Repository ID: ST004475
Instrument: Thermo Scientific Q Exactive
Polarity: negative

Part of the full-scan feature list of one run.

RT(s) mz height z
367 180.038 7.8e4 -
367 345.192 7.8e4 -
367 315.145 7.7e4 -
367 213.150 7.5e4 -
367 335.171 7.3e4 -
367 145.087 6.9e4 -
367 301.166 6.5e4 -
367 447.260 6.2e4 -
367 535.290 5.9e4 -
367 551.307 5.8e4 -
367 532.982 5.8e4 -
367 463.255 5.3e4 -
367 139.038 5.1e4 -
367 225.113 5.0e4 -
368 225.994 3.4e5 -
368 246.041 1.9e5 -
368 419.228 1.2e5 -
368 495.281 1.1e5 -
368 391.071 9.5e4 -
368 111.045 9.2e4 -
368 357.192 9.2e4 -
368 163.024 9.1e4 -
368 150.056 8.7e4 -
368 165.028 8.4e4 -
368 493.265 8.0e4 -
368 231.087 7.4e4 -
368 491.286 7.2e4 -
368 97.029 6.9e4 -
368 153.092 6.9e4 -
368 321.192 6.6e4 -
368 300.009 6.0e4 -
368 319.176 5.7e4 -
368 479.286 5.5e4 -
368 614.985 5.3e4 -
368 200.145 5.1e4 -
368 267.090 5.1e4 -
368 109.066 4.7e4 -
368 289.129 4.7e4 -
368 259.091 2.9e5 -
368 459.326 2.7e5 -
368 379.197 2.3e5 1
368 333.155 1.9e5 -
368 437.239 1.7e5 -
368 215.065 1.6e5 -
368 309.068 1.5e5 -
368 120.017 1.4e5 -
368 391.197 1.2e5 -
368 299.150 1.1e5 -
368 453.234 1.1e5 -
368 277.129 1.0e5 -
368 321.155 9.5e4 -
368 335.089 8.9e4 -
368 511.276 8.8e4 -
368 393.213 8.6e4 -
368 347.171 8.6e4 -
368 197.049 7.7e4 -
368 373.187 7.7e4 -
368 217.108 7.5e4 -
368 461.275 7.4e4 -
368 435.223 7.4e4 -
368 431.228 7.3e4 -
368 389.218 7.1e4 -
368 405.213 7.0e4 -
368 417.213 6.4e4 -
368 379.234 6.4e4 -
368 403.197 6.0e4 -
368 377.182 6.0e4 -
368 194.988 6.0e4 -
368 195.102 5.7e4 -
368 148.950 5.6e4 -
368 337.187 5.5e4 -
368 387.202 5.4e4 -
368 461.239 5.3e4 -
368 433.208 4.9e4 -
368 417.249 4.7e4 -
368 475.254 4.3e4 -
368 153.056 4.1e4 -
368 303.145 4.1e4 -
368 142.051 3.9e4 -
368 105.038 3.8e4 -
369 230.039 3.2e5 -
369 164.039 2.6e5 -
369 311.168 2.5e5 1
369 141.000 2.4e5 -
369 363.202 2.1e5 1
369 325.184 2.0e5 1
369 317.160 1.5e5 -
369 244.130 1.4e5 -
369 168.066 1.3e5 -
369 297.153 1.2e5 -
369 421.244 1.2e5 -
369 375.202 1.1e5 -
369 241.108 1.0e5 -
369 477.270 1.0e5 -
369 224.165 9.7e4 -
369 249.016 9.1e4 -
369 395.192 8.8e4 -
369 449.239 8.8e4 -
369 433.244 8.1e4 -
369 331.176 7.9e4 -
369 403.233 7.7e4 -
369 273.134 7.6e4 -
369 286.102 7.3e4 -
369 139.077 7.2e4 -
369 275.150 7.1e4 -
369 114.020 6.9e4 -
369 116.044 6.5e4 -
369 196.011 6.3e4 -
369 507.280 6.1e4 -
369 215.115 5.4e4 -
369 261.134 4.8e4 -
369 680.956 4.8e4 -
369 403.264 4.7e4 -
369 401.218 4.6e4 -
369 359.208 4.5e4 -
369 121.066 4.4e4 -
369 415.234 4.4e4 -
369 359.171 4.3e4 -
369 125.097 4.1e4 -
369 331.140 4.1e4 -
369 257.139 4.0e4 -
369 135.051 3.8e4 -
369 182.013 3.4e4 -
369 263.150 3.3e4 -
370 103.957 3.4e5 -
370 279.092 3.1e5 -
370 159.002 2.6e5 -
370 87.009 2.2e5 -
370 105.955 1.7e5 -
370 193.065 1.5e5 -
370 239.060 6.5e4 -
370 263.097 5.5e4 -
370 243.010 5.4e4 -
370 177.092 5.1e4 -
370 303.181 3.8e4 -
370 163.941 3.7e4 -
370 149.060 3.7e4 -
370 141.178 6.0e4 -
370 450.980 5.8e4 -
370 347.103 5.3e4 -
370 418.325 4.8e4 -
370 166.051 3.9e4 -
371 87.020 5.9e4 -
371 151.051 4.4e4 -
371 213.964 3.2e4 -
371 168.002 6.3e4 -
371 598.954 3.8e4 -
372 162.940 5.8e4 -
372 98.949 3.2e4 -
372 135.045 1.3e5 -
372 196.073 3.8e4 -
372 434.948 3.6e4 -
372 176.984 3.6e4 -
372 516.951 3.4e4 -
373 148.970 1.0e5 -
373 147.963 5.0e4 -
373 119.947 3.8e4 -
374 148.906 1.6e5 -
374 101.981 1.0e5 -
374 103.025 5.4e4 -
375 116.929 3.8e5 -
375 131.091 6.4e4 -
375 122.025 5.9e4 -
375 164.042 8.1e4 -
375 128.045 7.7e4 -
375 368.977 6.8e4 -
375 152.919 6.7e4 -
375 144.045 4.8e4 -
375 140.996 3.7e4 -
376 158.939 2.2e5 -
376 253.086 1.3e5 -
376 106.041 5.6e4 -
376 141.055 4.3e4 -
376 153.031 4.1e4 -
376 148.044 4.0e4 -
376 173.118 3.3e4 -
376 248.973 3.2e4 -
377 88.004 2.2e5 -
377 119.976 1.1e5 -
377 124.984 9.1e4 -
377 352.946 3.8e4 -
377 139.015 3.2e4 -
377 161.936 3.2e4 -
377 150.921 1.7e5 -
377 105.039 9.2e4 -
377 135.030 5.6e4 -
377 219.007 4.6e4 -
377 112.999 4.2e4 -
377 84.009 3.2e4 -
377 94.965 3.1e4 -
378 158.989 1.6e5 -
378 202.026 1.3e5 -
378 165.038 1.3e5 -
378 286.974 7.4e4 -
378 256.996 4.7e4 -
378 169.051 3.7e4 -
378 142.075 3.6e4 -
378 120.987 3.3e4 -
378 83.050 3.1e4 -
378 160.935 3.0e5 -
